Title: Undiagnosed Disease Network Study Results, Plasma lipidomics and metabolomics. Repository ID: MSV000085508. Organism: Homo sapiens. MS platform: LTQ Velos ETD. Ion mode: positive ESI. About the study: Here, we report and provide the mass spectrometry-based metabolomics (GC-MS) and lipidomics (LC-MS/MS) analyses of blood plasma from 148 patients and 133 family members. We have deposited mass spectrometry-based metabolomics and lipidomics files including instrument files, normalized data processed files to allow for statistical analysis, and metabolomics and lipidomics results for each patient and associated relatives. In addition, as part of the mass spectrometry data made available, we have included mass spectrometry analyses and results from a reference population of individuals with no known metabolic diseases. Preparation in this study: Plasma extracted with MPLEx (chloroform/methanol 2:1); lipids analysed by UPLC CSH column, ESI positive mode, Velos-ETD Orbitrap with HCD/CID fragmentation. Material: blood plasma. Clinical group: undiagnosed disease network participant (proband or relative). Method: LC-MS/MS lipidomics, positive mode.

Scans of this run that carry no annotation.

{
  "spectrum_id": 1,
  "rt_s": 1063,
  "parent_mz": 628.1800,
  "mz": [357.0672, 355.0696, 356.0700, 237.0792, 221.0843, 281.0507, 417.0347, 239.0765, 283.0479, 402.9821, 163.0603, 299.0623, 491.0536, 238.0794, 223.0806, 301.0587, 149.0447, 373.0608],
  "h": [100, 69, 46, 26, 18, 11, 10, 9, 9, 8, 8, 8, 7, 7, 7, 6, 6, 6]
}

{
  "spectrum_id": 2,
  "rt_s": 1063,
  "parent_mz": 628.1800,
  "mz": [357.0981, 579.0954, 237.0987, 355.0897, 356.1245, 611.1664, 239.0761, 595.1110, 238.1145, 578.1184, 610.5224, 576.8730, 281.1194],
  "h": [100, 84, 67, 61, 39, 36, 36, 30, 25, 14, 10, 4, 4]
}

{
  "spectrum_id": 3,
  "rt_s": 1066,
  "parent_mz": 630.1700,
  "mz": [345.1881, 580.8118, 356.9691, 238.9634, 358.9290, 612.8280, 596.9744, 236.9471, 357.9452, 346.2602, 237.9629, 289.2022, 355.9952, 271.1367, 355.0631, 267.2923, 163.0477, 201.1271],
  "h": [100, 92, 76, 54, 51, 44, 35, 34, 32, 26, 25, 22, 19, 18, 17, 17, 16, 15]
}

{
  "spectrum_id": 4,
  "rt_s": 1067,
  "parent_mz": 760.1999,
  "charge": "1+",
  "mz": [355.0699, 184.0733, 281.0511, 223.0638, 299.0616, 619.4694, 185.0769, 285.0098, 186.0776, 225.0430, 341.0177, 266.9988, 164.0083, 359.0287, 429.0884, 597.4870, 120.9662, 371.1003],
  "h": [100, 85, 48, 44, 31, 29, 27, 26, 23, 17, 15, 14, 13, 11, 11, 7, 7, 6]
}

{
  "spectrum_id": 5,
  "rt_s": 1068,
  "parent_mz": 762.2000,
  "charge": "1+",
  "mz": [355.0698, 357.0677, 223.0637, 281.0510, 356.0699, 285.0099, 299.0612, 225.0442, 283.0483, 620.4740, 282.0518, 184.0731, 301.0590, 266.9982, 224.0637, 341.0168, 343.0156, 287.0073],
  "h": [100, 93, 72, 63, 47, 43, 39, 35, 32, 27, 26, 23, 22, 18, 18, 18, 16, 15]
}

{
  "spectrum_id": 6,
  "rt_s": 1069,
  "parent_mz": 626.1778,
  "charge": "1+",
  "mz": [355.0699, 237.0794, 221.0844, 281.0512, 415.0370, 299.0617, 400.9842, 285.0096, 163.0605, 371.0647, 149.0449, 239.0950, 266.9988, 489.0565],
  "h": [100, 24, 17, 14, 9, 9, 9, 7, 7, 6, 6, 5, 4, 4]
}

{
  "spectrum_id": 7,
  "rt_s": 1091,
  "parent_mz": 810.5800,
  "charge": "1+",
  "mz": [184.0733, 185.0769, 186.0777, 124.9998, 187.0815],
  "h": [100, 32, 23, 4, 4]
}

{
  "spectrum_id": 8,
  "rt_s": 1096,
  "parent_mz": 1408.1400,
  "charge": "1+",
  "mz": [704.4872, 703.5049, 887.5289, 886.5034, 705.4802, 888.5253, 717.5004, 718.5059],
  "h": [100, 87, 77, 54, 20, 18, 5, 4]
}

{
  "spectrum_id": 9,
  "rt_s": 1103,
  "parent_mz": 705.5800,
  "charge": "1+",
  "mz": [184.0732, 185.0768, 186.0776, 124.9997],
  "h": [100, 28, 11, 4]
}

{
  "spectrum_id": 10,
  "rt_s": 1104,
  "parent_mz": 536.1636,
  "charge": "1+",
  "mz": [281.0510, 299.0614, 415.0366, 149.0447, 147.0655, 341.0174, 344.9762, 221.0842, 326.9655, 359.0284, 223.0636, 167.0553, 239.0949, 503.1073, 225.0427],
  "h": [100, 66, 54, 48, 16, 16, 15, 14, 13, 11, 11, 6, 4, 4, 3]
}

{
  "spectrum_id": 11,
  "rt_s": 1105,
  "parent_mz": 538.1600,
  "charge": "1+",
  "mz": [283.0481, 281.0509, 149.0447, 417.0340, 301.0588, 299.0612, 282.0514, 300.0619, 346.9737, 147.0653, 151.0414, 343.0151, 328.9626, 221.0843, 361.0254, 416.0368, 223.0663, 415.0365],
  "h": [100, 83, 82, 77, 66, 56, 39, 26, 25, 25, 24, 22, 20, 17, 15, 12, 12, 12]
}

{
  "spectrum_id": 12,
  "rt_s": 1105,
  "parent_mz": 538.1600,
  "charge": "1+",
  "mz": [521.0551, 505.0521, 283.0086, 520.4461, 281.0007, 282.0248, 504.4061, 300.9988],
  "h": [100, 47, 13, 12, 9, 5, 5, 3]
}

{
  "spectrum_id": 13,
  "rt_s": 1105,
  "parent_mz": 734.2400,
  "mz": [184.0054, 685.1486, 185.0329, 684.5054, 239.0633, 237.0682, 238.0429, 683.4235],
  "h": [100, 99, 16, 16, 7, 6, 4, 3]
}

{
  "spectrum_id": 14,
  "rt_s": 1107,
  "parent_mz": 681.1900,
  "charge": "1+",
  "mz": [237.0794, 163.0605, 281.0512, 149.0449, 221.0843, 299.0617, 355.0702, 311.0980, 225.0428, 181.0711],
  "h": [100, 27, 12, 10, 8, 7, 6, 6, 5, 5]
}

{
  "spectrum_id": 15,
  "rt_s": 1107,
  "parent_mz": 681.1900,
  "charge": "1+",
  "mz": [237.0665, 459.0602, 163.0168, 311.1251, 385.0861, 207.0776, 223.1315],
  "h": [100, 13, 12, 12, 9, 5, 4]
}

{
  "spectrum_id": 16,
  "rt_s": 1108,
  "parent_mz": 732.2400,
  "mz": [184.0731, 237.0792, 239.0757, 238.0796],
  "h": [100, 38, 12, 10]
}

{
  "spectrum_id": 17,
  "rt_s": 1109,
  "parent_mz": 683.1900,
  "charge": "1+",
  "mz": [237.0791, 163.0603, 239.0758, 238.0796, 281.0506, 149.0447, 221.0840, 283.0473, 299.0618, 357.0676, 165.0572, 181.0710, 301.0597, 225.0429, 311.0974, 355.0712, 282.0504],
  "h": [100, 34, 33, 27, 11, 11, 10, 7, 7, 6, 6, 6, 5, 4, 4, 3, 3]
}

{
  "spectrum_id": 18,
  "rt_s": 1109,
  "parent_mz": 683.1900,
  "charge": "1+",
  "mz": [237.0413, 238.9982, 238.0508, 163.0274, 385.1311, 461.0722, 313.0457, 311.0244, 387.1072, 207.0406, 460.1338, 459.1198, 312.1030, 281.0443, 165.0201],
  "h": [100, 47, 33, 15, 10, 10, 9, 9, 8, 7, 6, 5, 5, 4, 4]
}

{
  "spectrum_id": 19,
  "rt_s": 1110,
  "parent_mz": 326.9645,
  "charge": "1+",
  "mz": [251.1096, 237.2042, 139.0058, 197.0374, 199.0779],
  "h": [100, 65, 32, 24, 18]
}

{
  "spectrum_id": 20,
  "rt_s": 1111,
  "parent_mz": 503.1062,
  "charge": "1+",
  "mz": [149.0447, 281.0510, 299.0614, 415.0367, 344.9762, 147.0656, 326.9657, 221.0843, 341.0176, 359.0283, 167.0555, 239.0949],
  "h": [100, 96, 59, 57, 36, 34, 30, 28, 24, 15, 11, 8]
}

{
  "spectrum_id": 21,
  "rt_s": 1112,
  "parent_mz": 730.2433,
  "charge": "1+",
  "mz": [681.1132, 237.0188, 680.4332, 184.0238],
  "h": [100, 16, 11, 5]
}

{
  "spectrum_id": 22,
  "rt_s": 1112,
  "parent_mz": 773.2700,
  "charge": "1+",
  "mz": [184.0731, 185.0768, 186.0779, 744.5118, 398.8676, 636.0715, 602.7960, 188.9018, 205.9380, 311.9347, 241.8833, 604.8160, 432.5268, 272.2104, 448.5432, 157.8956, 408.4741, 146.0512],
  "h": [100, 21, 13, 6, 5, 5, 5, 5, 5, 5, 5, 5, 5, 5, 4, 4, 4, 4]
}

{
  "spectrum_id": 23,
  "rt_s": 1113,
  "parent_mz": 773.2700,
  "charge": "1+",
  "mz": [183.9898, 713.3044, 184.9489, 388.1048, 186.0702, 714.4318, 648.3066, 755.4470, 421.2108, 388.9200, 385.2073, 649.7255, 520.4521, 756.6152, 639.5051, 621.8925, 529.3258, 448.2878],
  "h": [100, 51, 25, 17, 15, 13, 10, 8, 6, 6, 6, 6, 5, 4, 4, 4, 4, 3]
}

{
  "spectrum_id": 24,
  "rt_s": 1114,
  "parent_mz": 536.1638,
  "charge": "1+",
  "mz": [281.0512, 299.0617, 415.0370, 149.0449, 147.0657, 341.0178, 344.9764, 221.0844, 326.9657, 359.0287, 223.0638, 167.0553, 239.0951, 503.1072],
  "h": [100, 63, 53, 48, 16, 15, 14, 13, 13, 11, 11, 5, 4, 4]
}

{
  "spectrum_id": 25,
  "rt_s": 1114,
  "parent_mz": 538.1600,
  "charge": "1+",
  "mz": [283.0483, 417.0348, 281.0511, 149.0448, 301.0591, 299.0615, 282.0515, 300.0618, 147.0655, 343.0148, 346.9741, 328.9630, 151.0414, 221.0845, 415.0386, 361.0257, 416.0381, 223.0664],
  "h": [100, 95, 85, 80, 66, 52, 44, 23, 23, 23, 21, 20, 18, 17, 13, 13, 12, 11]
}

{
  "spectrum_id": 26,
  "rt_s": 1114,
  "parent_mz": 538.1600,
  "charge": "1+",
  "mz": [521.0508, 505.0794, 283.0868, 281.0533, 282.0818, 504.0678],
  "h": [100, 40, 12, 8, 4, 3]
}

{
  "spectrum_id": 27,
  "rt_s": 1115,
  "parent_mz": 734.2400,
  "mz": [685.1254, 184.0515, 185.0761, 684.3115, 239.1503, 237.1251, 186.0151],
  "h": [100, 83, 14, 12, 6, 5, 3]
}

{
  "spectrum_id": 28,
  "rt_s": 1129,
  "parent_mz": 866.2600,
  "mz": [817.0961, 355.1286, 357.0429, 831.1154, 356.1290, 816.4107, 505.0604, 503.0673, 447.0707, 371.0452, 445.1167, 430.0496, 429.1040, 280.9827, 504.0704, 373.1267, 808.3299, 340.9923],
  "h": [100, 61, 41, 32, 30, 29, 26, 18, 18, 14, 13, 13, 13, 13, 12, 11, 10, 9]
}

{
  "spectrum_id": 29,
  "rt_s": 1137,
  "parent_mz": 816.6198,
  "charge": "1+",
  "mz": [758.6026, 631.6573, 675.6128, 799.7460, 184.0750],
  "h": [100, 72, 28, 8, 5]
}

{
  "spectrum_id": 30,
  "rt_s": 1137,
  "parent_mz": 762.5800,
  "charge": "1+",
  "mz": [184.0732, 186.0777, 185.0768, 187.0812, 124.9996],
  "h": [100, 48, 44, 10, 3]
}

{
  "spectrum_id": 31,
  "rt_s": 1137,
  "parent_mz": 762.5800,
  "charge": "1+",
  "mz": [184.0357, 186.0570, 185.0283, 187.0478, 188.0164],
  "h": [100, 59, 49, 17, 3]
}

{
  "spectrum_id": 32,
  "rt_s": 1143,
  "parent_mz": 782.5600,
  "mz": [184.0732, 146.9818, 598.4894, 599.4924, 723.4854, 782.5616, 722.4810, 576.5078],
  "h": [100, 15, 14, 11, 9, 9, 9, 4]
}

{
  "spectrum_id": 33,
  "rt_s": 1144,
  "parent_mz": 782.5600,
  "mz": [722.4728, 723.4337, 184.0123, 598.4573, 599.4621, 721.5056, 597.5221],
  "h": [100, 59, 19, 18, 12, 9, 3]
}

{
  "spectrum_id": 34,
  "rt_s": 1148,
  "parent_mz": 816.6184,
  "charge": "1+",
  "mz": [675.3817, 758.4605, 183.9661, 631.4968, 504.4249, 757.1307, 502.2634, 799.5368, 503.4185, 550.2808, 816.6158, 505.2639],
  "h": [100, 53, 36, 35, 7, 7, 7, 6, 5, 4, 3, 3]
}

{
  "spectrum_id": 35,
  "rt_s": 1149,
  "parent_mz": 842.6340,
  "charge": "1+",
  "mz": [184.0730, 659.5005, 146.9815, 637.5120, 783.4968, 125.9274],
  "h": [100, 50, 23, 8, 4, 3]
}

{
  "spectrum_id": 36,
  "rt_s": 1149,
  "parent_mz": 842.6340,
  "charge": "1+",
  "mz": [783.4056, 784.5376, 657.5773, 659.5458, 184.0171],
  "h": [100, 63, 12, 11, 5]
}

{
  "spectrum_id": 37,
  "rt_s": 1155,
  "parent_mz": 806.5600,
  "mz": [623.5005, 146.9817, 747.4928, 184.0731, 601.5190, 806.5663, 465.2367],
  "h": [100, 56, 52, 45, 30, 27, 4]
}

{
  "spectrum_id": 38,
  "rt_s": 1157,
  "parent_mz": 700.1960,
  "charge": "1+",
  "mz": [237.0794, 429.0884, 341.0176, 355.0699, 359.0285, 221.0843, 149.0448, 281.0512, 163.0605, 225.0429, 400.9848, 475.0030, 299.0614, 285.0096, 445.0831, 311.0976, 239.0951, 371.0649],
  "h": [100, 67, 63, 59, 41, 23, 13, 12, 11, 11, 9, 8, 8, 7, 7, 7, 6, 6]
}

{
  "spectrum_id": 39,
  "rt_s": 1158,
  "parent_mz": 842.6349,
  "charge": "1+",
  "mz": [659.5004, 184.0729, 146.9818, 637.5188, 783.4951, 513.2400],
  "h": [100, 60, 40, 14, 12, 5]
}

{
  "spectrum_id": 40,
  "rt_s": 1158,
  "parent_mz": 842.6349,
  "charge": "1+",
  "mz": [783.4472, 784.5200, 659.4869, 657.5258, 782.8263],
  "h": [100, 29, 13, 7, 4]
}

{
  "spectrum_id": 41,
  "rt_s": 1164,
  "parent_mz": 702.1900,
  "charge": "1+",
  "mz": [237.0791, 343.0150, 239.0759, 341.0172, 238.0797, 357.0677, 431.0871, 355.0689, 361.0257, 359.0293, 149.0446, 221.0839, 342.0174, 356.0699, 163.0605, 429.0872, 225.0425, 430.0901],
  "h": [100, 35, 33, 32, 29, 26, 23, 23, 20, 16, 15, 15, 15, 12, 11, 11, 9, 9]
}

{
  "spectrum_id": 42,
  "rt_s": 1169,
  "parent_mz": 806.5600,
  "mz": [623.5009, 747.4932, 146.9817, 806.5664, 601.5193, 184.0732],
  "h": [100, 65, 45, 39, 25, 8]
}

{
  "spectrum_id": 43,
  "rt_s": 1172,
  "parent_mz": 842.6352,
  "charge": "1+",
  "mz": [184.0732, 659.5300, 783.5323, 146.9822, 576.5480, 130.9816, 524.8284, 463.6936, 527.6310, 459.8077, 595.5432, 483.8847, 121.9911, 828.1979, 727.7587, 776.0837, 201.0533, 196.8779],
  "h": [100, 11, 11, 7, 5, 4, 4, 4, 4, 4, 4, 4, 4, 4, 4, 4, 4, 4]
}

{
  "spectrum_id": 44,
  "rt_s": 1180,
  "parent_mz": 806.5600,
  "mz": [623.5016, 747.4939, 146.9819, 806.5672, 184.0734, 601.5200, 491.2539],
  "h": [100, 60, 40, 37, 26, 23, 3]
}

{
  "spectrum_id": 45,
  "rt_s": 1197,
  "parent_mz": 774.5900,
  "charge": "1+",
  "mz": [184.0018, 185.0159, 390.2339, 186.0286, 385.3362, 745.0524, 715.5549],
  "h": [100, 24, 12, 6, 5, 4, 3]
}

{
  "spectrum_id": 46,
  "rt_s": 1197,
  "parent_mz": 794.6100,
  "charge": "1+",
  "mz": [735.4464, 184.0182, 611.4558, 734.7502],
  "h": [100, 65, 23, 7]
}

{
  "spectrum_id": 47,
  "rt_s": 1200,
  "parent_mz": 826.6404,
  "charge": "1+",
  "mz": [767.5272, 768.5883, 184.0029, 794.5568, 741.5312, 808.7042, 766.5253, 603.6552, 702.5768, 790.7335, 464.3183, 796.5923, 782.2994, 490.4686, 650.5697, 463.2668, 643.5057, 343.2482],
  "h": [100, 38, 28, 21, 18, 16, 13, 12, 12, 11, 10, 9, 8, 7, 6, 6, 6, 5]
}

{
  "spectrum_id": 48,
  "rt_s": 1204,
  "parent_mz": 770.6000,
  "mz": [183.9686, 184.9908, 186.0696, 629.5013],
  "h": [100, 29, 12, 4]
}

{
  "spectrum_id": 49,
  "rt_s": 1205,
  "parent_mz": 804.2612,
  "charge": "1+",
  "mz": [755.1334, 237.0103, 754.5065, 533.0682, 311.0349],
  "h": [100, 27, 21, 4, 3]
}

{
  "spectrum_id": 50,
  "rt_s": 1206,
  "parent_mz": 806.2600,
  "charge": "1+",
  "mz": [237.0792, 238.0798, 239.0757, 311.0976, 184.0732, 163.0604, 223.0639, 313.0949],
  "h": [100, 27, 27, 6, 5, 3, 3, 3]
}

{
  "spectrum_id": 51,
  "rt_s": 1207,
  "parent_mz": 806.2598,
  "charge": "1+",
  "mz": [237.0792, 239.0757, 238.0795, 184.0730, 240.0770, 313.0951, 241.0721, 311.0974, 163.0599],
  "h": [100, 68, 52, 18, 13, 6, 5, 4, 4]
}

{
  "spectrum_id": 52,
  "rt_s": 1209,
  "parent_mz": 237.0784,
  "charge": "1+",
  "mz": [219.1060, 223.1855, 179.1932, 180.0795, 109.1059, 209.2495, 177.1917, 223.9622],
  "h": [100, 43, 42, 18, 13, 9, 8, 6]
}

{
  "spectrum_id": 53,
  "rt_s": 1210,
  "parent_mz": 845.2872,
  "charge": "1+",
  "mz": [785.6477, 786.6115, 784.7023, 184.0280, 757.5646, 797.4673, 550.3366, 833.6484, 701.7553, 506.5670, 798.6152, 832.7124, 492.3630, 466.3238, 660.4224],
  "h": [100, 20, 15, 11, 9, 8, 7, 5, 4, 4, 4, 3, 3, 3, 3]
}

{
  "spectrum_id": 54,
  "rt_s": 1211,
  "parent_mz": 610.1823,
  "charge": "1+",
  "mz": [355.0698, 221.0843, 281.0511, 285.0096, 400.9843, 149.0448, 299.0616, 266.9989, 415.0367, 239.0950, 418.9951, 147.0655, 344.9769],
  "h": [100, 32, 21, 20, 15, 14, 13, 12, 11, 10, 5, 4, 3]
}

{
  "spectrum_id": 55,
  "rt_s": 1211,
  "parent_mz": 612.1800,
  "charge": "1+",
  "mz": [357.0672, 355.0697, 356.0703, 221.0842, 149.0447, 402.9818, 285.0094, 281.0509, 223.0808, 283.0480, 417.0344, 299.0613, 266.9986, 287.0067, 239.0948, 222.0847, 301.0590, 282.0515],
  "h": [100, 66, 50, 40, 25, 20, 20, 19, 15, 14, 14, 13, 13, 13, 11, 10, 10, 9]
}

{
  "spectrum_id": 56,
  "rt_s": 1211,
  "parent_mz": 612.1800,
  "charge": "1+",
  "mz": [356.9785, 355.0011, 356.0109, 579.0047, 373.0169, 280.9415, 221.0081, 595.1071, 282.9725],
  "h": [100, 67, 50, 8, 5, 5, 4, 4, 4]
}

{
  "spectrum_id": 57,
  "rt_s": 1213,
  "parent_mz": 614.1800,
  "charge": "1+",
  "mz": [357.0670, 359.0647, 358.0674, 223.0805, 356.0703, 221.0840, 287.0061, 355.0697, 283.0479, 149.0445, 404.9804, 301.0580, 222.0847, 402.9811, 419.0326, 151.0413, 268.9957, 281.0506],
  "h": [100, 56, 48, 30, 28, 26, 22, 22, 21, 20, 16, 15, 14, 13, 12, 10, 10, 9]
}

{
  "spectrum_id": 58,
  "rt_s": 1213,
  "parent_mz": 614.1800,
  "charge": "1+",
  "mz": [357.0964, 359.0821, 358.0894, 356.1051, 355.1130, 581.2153, 597.0724, 283.0601, 373.0992, 223.0566, 375.1691],
  "h": [100, 66, 46, 27, 18, 9, 6, 5, 5, 3, 3]
}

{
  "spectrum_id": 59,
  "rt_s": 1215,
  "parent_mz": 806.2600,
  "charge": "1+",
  "mz": [237.0792, 239.0758, 238.0795, 311.0979, 313.0955, 163.0605, 223.0634],
  "h": [100, 27, 26, 6, 3, 3, 3]
}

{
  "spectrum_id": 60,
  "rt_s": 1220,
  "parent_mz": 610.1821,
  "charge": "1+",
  "mz": [355.0697, 221.0842, 281.0511, 285.0095, 149.0448, 400.9842, 299.0614, 415.0365, 266.9989, 239.0949, 147.0654, 418.9952, 344.9762],
  "h": [100, 30, 20, 19, 15, 14, 13, 11, 11, 8, 5, 4, 3]
}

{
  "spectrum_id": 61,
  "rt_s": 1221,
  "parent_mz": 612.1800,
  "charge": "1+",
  "mz": [357.0674, 355.0696, 356.0702, 221.0843, 149.0448, 402.9821, 285.0095, 281.0517, 283.0477, 287.0067, 223.0806, 222.0847, 299.0619, 417.0354, 301.0594, 266.9984, 239.0950, 286.0096],
  "h": [100, 60, 37, 35, 20, 18, 17, 17, 16, 14, 13, 10, 10, 10, 10, 10, 10, 8]
}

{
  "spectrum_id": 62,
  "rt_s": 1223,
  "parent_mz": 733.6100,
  "mz": [184.0014, 185.0042, 715.5191, 185.9646],
  "h": [100, 27, 19, 9]
}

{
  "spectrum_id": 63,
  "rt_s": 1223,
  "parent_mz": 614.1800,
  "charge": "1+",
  "mz": [356.9705, 358.9868, 358.0207, 354.9984, 356.0020, 581.0158, 597.0580, 375.0010, 283.0458, 373.0685, 223.0768, 281.0074, 221.0315],
  "h": [100, 75, 52, 24, 22, 10, 7, 6, 4, 4, 4, 3, 3]
}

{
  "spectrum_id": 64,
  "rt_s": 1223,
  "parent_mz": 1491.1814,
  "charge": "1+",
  "mz": [943.6383, 760.5426, 731.5667, 942.9825, 774.5999, 745.6212],
  "h": [100, 83, 58, 9, 9, 3]
}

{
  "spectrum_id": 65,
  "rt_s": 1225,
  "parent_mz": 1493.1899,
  "mz": [761.5218, 944.5813, 945.5813, 762.5391, 760.5142, 732.5554, 943.5979, 731.5182, 733.5459, 775.6086, 776.5715, 746.5422, 774.5455, 714.6395, 1433.9604],
  "h": [100, 91, 72, 61, 57, 53, 45, 37, 29, 9, 6, 5, 4, 4, 3]
}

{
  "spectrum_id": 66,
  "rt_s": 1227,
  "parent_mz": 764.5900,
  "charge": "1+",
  "mz": [184.0730, 186.0775, 185.0767, 187.0809, 124.9996],
  "h": [100, 46, 45, 10, 5]
}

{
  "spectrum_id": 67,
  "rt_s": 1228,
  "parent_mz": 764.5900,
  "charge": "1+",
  "mz": [183.9983, 186.0063, 184.9851, 186.9884, 623.4787, 636.9991],
  "h": [100, 57, 52, 14, 5, 4]
}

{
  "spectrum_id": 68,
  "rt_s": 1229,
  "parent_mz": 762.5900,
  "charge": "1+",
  "mz": [184.0458, 185.0209, 186.0365],
  "h": [100, 27, 11]
}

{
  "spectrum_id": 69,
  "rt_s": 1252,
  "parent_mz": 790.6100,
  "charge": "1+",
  "mz": [184.0731, 186.0775, 185.0767, 187.0810, 124.9995],
  "h": [100, 43, 42, 9, 4]
}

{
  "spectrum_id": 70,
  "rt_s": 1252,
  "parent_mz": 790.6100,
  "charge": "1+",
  "mz": [184.0149, 185.0064, 186.0086, 187.0726],
  "h": [100, 45, 38, 10]
}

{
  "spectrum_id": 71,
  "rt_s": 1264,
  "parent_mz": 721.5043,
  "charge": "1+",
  "mz": [184.0731, 185.0766, 280.3003, 625.5060, 598.1929, 292.6774, 658.0411, 478.3189, 410.8114, 169.9481, 349.3082, 281.3040, 214.9609, 474.0613, 91.0575, 131.0984, 92.0411, 98.9952],
  "h": [100, 13, 11, 4, 4, 4, 4, 4, 4, 4, 4, 4, 3, 3, 3, 3, 3, 3]
}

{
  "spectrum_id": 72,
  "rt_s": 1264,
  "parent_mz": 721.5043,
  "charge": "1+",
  "mz": [184.0548, 597.5512, 703.6640, 280.2968, 185.0017, 663.5226, 704.8583, 596.4976, 661.5399, 553.7864, 327.2653, 580.5430, 281.3373, 551.2533, 702.4967, 685.7067, 473.4628, 608.5032],
  "h": [100, 27, 16, 15, 15, 13, 10, 10, 9, 9, 8, 6, 6, 6, 5, 5, 5, 5]
}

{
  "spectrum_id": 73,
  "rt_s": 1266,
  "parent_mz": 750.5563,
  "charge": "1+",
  "mz": [184.0732, 185.0769, 146.9817, 186.0776, 626.5201, 124.9997, 604.5364],
  "h": [100, 20, 12, 7, 4, 4, 3]
}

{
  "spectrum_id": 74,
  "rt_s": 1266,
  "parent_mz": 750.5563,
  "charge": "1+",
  "mz": [183.9885, 626.4196, 625.4155, 390.1583, 364.1750, 184.9818, 392.2023, 361.2610, 732.5204, 663.2157, 707.4084, 387.2736, 609.5403, 359.1422, 706.4252, 604.5331, 186.0292],
  "h": [100, 96, 55, 44, 19, 19, 19, 14, 11, 8, 7, 6, 6, 5, 5, 4, 4]
}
